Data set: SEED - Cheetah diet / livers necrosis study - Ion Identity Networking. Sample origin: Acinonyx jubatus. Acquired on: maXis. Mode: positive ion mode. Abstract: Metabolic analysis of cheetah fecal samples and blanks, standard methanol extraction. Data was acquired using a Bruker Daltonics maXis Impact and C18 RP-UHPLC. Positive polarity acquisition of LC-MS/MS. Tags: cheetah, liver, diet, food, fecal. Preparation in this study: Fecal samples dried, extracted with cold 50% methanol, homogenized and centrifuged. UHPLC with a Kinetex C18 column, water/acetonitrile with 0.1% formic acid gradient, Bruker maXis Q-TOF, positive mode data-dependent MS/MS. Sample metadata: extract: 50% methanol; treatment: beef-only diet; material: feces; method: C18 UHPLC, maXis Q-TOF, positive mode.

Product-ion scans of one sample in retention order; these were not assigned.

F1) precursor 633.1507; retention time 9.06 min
Strong (above 30% of base peak)	633.1505
Medium (10-30%)	357.0670
Weak (below 10%)	431.0908	373.1003	361.0242	358.0709	356.0687	355.0704	343.0172	301.0596	300.0632	299.0650	287.0051	286.0140	285.0096	283.0484	281.0493	267.0010	225.0502	224.0653	223.0638	73.0471

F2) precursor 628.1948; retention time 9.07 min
Strong (above 30% of base peak)	356.0710	355.0700	299.0616	223.0633
Medium (10-30%)	371.1023	359.0292	357.0675	341.0154	301.0597	300.0623	285.0118	282.0515	281.0521	266.9989	225.0424
Weak (below 10%)	429.0885	360.0315	287.0082	286.0104	224.0618	207.0313	73.0471

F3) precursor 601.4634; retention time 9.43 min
Strong (above 30% of base peak)	601.4655

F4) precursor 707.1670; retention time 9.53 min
Strong (above 30% of base peak)	707.1682
Weak (below 10%)	705.3875	431.0858	430.0882	373.0903	360.0324	359.0257	358.0717	357.0692	356.0598	355.0731	342.0202	301.0619	300.0643	299.0661	287.0049	281.0532	266.9967	224.0656	223.0632	167.0526	149.0479

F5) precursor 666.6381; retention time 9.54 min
Strong (above 30% of base peak)	360.0294	359.0283	341.0184	311.2954	149.0441
Medium (10-30%)	666.6353	430.0908	429.0904	361.0258	356.0712	355.0696	342.0189	312.3011	299.0636	285.0098	281.0512	239.0948	225.0440	221.0862	207.0318	147.0653	73.0476

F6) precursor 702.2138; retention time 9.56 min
Strong (above 30% of base peak)	359.0288	356.0704	355.0706	299.0652	285.0103	223.0643
Medium (10-30%)	430.0886	429.0891	371.1011	360.0279	357.0684	341.0184	300.0624	297.0820	281.0510	267.0013	225.0428	224.0660	167.0551	149.0439
Weak (below 10%)	373.1001	342.0191

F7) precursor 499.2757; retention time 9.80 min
Strong (above 30% of base peak)	499.2740
Weak (below 10%)	497.3806	284.8112	121.0149

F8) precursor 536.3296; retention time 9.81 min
Strong (above 30% of base peak)	365.1679	309.1050	282.2791	253.0416
Medium (10-30%)	499.2729	366.1711	310.1070	299.3064	283.2830	281.2917
Weak (below 10%)	497.2771	477.2866	422.2292	421.2347	408.7944	383.1769	371.1622	363.7836	336.7966	318.7888	254.0454

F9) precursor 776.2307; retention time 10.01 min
Strong (above 30% of base peak)	371.1008	356.0691	355.0702	299.0620	223.0640
Medium (10-30%)	430.0899	429.0898	372.1007	359.0288	357.0676	341.0176	300.0612	297.0836	285.0107	281.0500
Weak (below 10%)	445.1186	360.0299	225.0413	224.0650	167.0562	149.0435	73.0488

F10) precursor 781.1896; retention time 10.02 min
Strong (above 30% of base peak)	781.1874
Medium (10-30%)	355.0701
Weak (below 10%)	431.0863	429.0933	374.0995	373.0951	372.1014	361.0281	360.0313	359.0280	357.0671	356.0712	343.0147	342.0180	300.0617	299.0643	297.0844	281.0528	225.0632	223.0655	149.0447	73.0469

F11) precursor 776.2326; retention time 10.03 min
Strong (above 30% of base peak)	359.0280	356.0702	355.0693	299.0616
Medium (10-30%)	445.1187	431.0822	430.0889	429.0875	372.1048	371.1037	357.0651	341.0163	297.0807	285.0087	281.0504	225.0405	223.0634	149.0444	73.0469
Weak (below 10%)	286.0118	224.0661	147.0650

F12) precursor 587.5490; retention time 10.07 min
Strong (above 30% of base peak)	587.5486
Weak (below 10%)	558.0153

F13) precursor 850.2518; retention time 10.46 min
Strong (above 30% of base peak)	371.1015	356.0716	355.0701	299.0626
Medium (10-30%)	445.1203	430.0898	429.0896	372.1005	359.0294	357.0692	341.0172	297.0822	285.0095	281.0516	223.0646
Weak (below 10%)	431.0876	373.0946	360.0313	300.0615	267.0002	225.0412	73.0472

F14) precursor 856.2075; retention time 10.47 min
Strong (above 30% of base peak)	856.2056	357.0667
Medium (10-30%)	431.0860	373.0999	372.1032	371.1000	359.0280	358.0688	356.0713	355.0710	301.0602	299.0621	223.0626
Weak (below 10%)	374.1005	361.0294	360.0305	343.0146	342.0205	300.0641	285.0093	282.0548	225.0584

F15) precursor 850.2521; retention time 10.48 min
Strong (above 30% of base peak)	356.0691	355.0707
Medium (10-30%)	429.0876	371.1014	360.0288	359.0299	357.0677	341.0180	300.0634	299.0615	297.0839	285.0109	281.0518	223.0649
Weak (below 10%)	445.1215	373.0839	372.1017	361.0229	267.0013	224.0611	149.0446	73.0477

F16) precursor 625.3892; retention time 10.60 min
Strong (above 30% of base peak)	622.0291
Medium (10-30%)	623.0313	540.0071
Weak (below 10%)	558.0146	477.9885	475.9942	393.9727

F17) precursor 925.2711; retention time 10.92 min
Strong (above 30% of base peak)	922.0054	429.0892	371.1056	359.0292	355.0700
Medium (10-30%)	923.0096	445.1190	430.0922	372.1029	360.0291	357.0688	356.0694	341.0186	299.0622	285.0086	281.0500	223.0651
Weak (below 10%)	446.1126	373.0977	297.0850	286.0076	149.0441

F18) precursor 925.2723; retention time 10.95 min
Strong (above 30% of base peak)	429.0897	371.1002	356.0711	355.0708
Medium (10-30%)	922.0124	445.1203	431.0858	430.0917	373.0990	372.1013	359.0285	357.0678	341.0159	299.0634	297.0842	285.0093	281.0505	223.0649
Weak (below 10%)	923.0029	360.0259	301.0611	300.0665

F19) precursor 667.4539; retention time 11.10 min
Strong (above 30% of base peak)	667.4531
Medium (10-30%)	311.2949
Weak (below 10%)	664.4506	312.3034

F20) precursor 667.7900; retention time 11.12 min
Strong (above 30% of base peak)	667.7881
Medium (10-30%)	311.2943
Weak (below 10%)	241.0401	80.9475

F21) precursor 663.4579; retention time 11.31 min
Strong (above 30% of base peak)	607.3908	551.3268	495.2665
Medium (10-30%)	663.4669	608.3934	552.3305	496.2692	439.2048	311.2951
Weak (below 10%)	661.4736	609.3940	505.3475	440.2036	184.8859	136.0594	80.9494

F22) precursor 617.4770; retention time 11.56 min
Strong (above 30% of base peak)	560.5197	559.5183
Medium (10-30%)	615.5812
Weak (below 10%)	561.5228	540.0082

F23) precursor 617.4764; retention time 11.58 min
Strong (above 30% of base peak)	560.5209	559.5178
Weak (below 10%)	615.5770	561.5208	540.0069	477.9913

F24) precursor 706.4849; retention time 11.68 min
Strong (above 30% of base peak)	706.4870
Weak (below 10%)	436.4167	355.0628	270.3180	166.1180	138.1273

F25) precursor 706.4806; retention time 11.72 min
Strong (above 30% of base peak)	706.4830
Weak (below 10%)	357.0719	270.3121	166.1241	132.9856

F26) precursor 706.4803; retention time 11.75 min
Strong (above 30% of base peak)	706.4808
Weak (below 10%)	703.4814	271.3214	270.3138	184.1334	90.9781

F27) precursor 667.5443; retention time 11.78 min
Strong (above 30% of base peak)	667.5512	311.2943
Medium (10-30%)	312.2993
Weak (below 10%)	665.6056	665.4730	665.4307	664.4569	309.2757	283.2608	226.9510
